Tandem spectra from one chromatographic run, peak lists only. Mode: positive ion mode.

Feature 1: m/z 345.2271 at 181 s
86.0965 100
291.1953 98
81.0701 95
95.0855 78
210.0220 76
107.0856 73
121.1013 72
109.1012 63
93.0699 56
118.1226 55
84.0809 52
273.1884 50
60.0449 46
119.0855 44
97.0649 43
67.0546 43
125.0962 43
145.1014 42

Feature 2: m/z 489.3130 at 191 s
119.0855 100
159.1170 89
121.1012 83
107.0856 82
133.1012 82
345.1444 82
95.0856 79
145.1012 79
173.1324 73
185.1324 71
171.1166 70
189.1275 67
81.0700 65
147.1170 63
105.0698 56
86.0965 54
135.1168 52
157.1013 51

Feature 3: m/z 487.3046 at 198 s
159.1168 100
173.1324 88
95.0856 84
133.1012 82
107.0855 81
89.0599 77
147.1169 75
119.0856 72
145.1012 71
157.1014 71
185.1325 71
161.1323 68
171.1169 64
81.0701 61
105.0698 57
187.1482 54
109.1012 54
121.1012 53

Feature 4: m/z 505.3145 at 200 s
159.1169 100
173.1324 92
161.1325 88
145.1010 73
119.0854 72
107.0855 65
133.1011 65
121.1012 57
95.0855 57
175.1119 57
439.2837 56
373.2733 55
157.1014 54
147.1169 53
203.1430 53
105.0699 52
185.1324 51
189.1273 51

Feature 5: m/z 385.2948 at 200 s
385.2941 100
81.0701 11
95.0856 9
72.0811 8
107.0855 8
109.1012 7
86.0965 7
333.2052 7
119.0854 7
93.0699 6
145.1013 6
105.0698 6
121.1011 5
121.0649 5
147.1166 5
59.0496 5
133.1013 5
131.0859 5

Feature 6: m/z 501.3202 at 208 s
119.0855 100
173.1326 94
95.0856 93
159.1171 82
369.2431 79
145.1011 77
107.0856 74
175.1481 63
93.0700 60
171.1170 60
133.1012 59
147.1168 59
157.1013 57
161.1326 56
81.0701 55
105.0702 54
121.1014 52
187.1480 52

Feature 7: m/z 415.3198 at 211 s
81.0701 100
95.0855 100
70.0655 82
102.0914 82
107.0855 73
109.1013 73
415.3205 73
121.1013 67
147.1168 60
159.1166 59
86.0603 57
119.0857 55
397.3095 54
133.1013 52
145.1013 52
135.1167 49
69.0703 48
93.0697 48

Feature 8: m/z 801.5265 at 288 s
411.2507 100
413.2657 72
412.2541 58
414.2694 17

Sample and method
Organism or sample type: Mus musculus
Acquired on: Q Exactive
Preparation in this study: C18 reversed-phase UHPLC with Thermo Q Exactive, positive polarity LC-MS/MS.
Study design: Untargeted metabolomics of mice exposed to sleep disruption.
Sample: treatment: sleep disruption (group not specified); strain: C57BL/6N; method: C18 reversed-phase UHPLC, positive mode, Q Exactive
Data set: ONR MouseStudy
Keywords: Sleep disruption
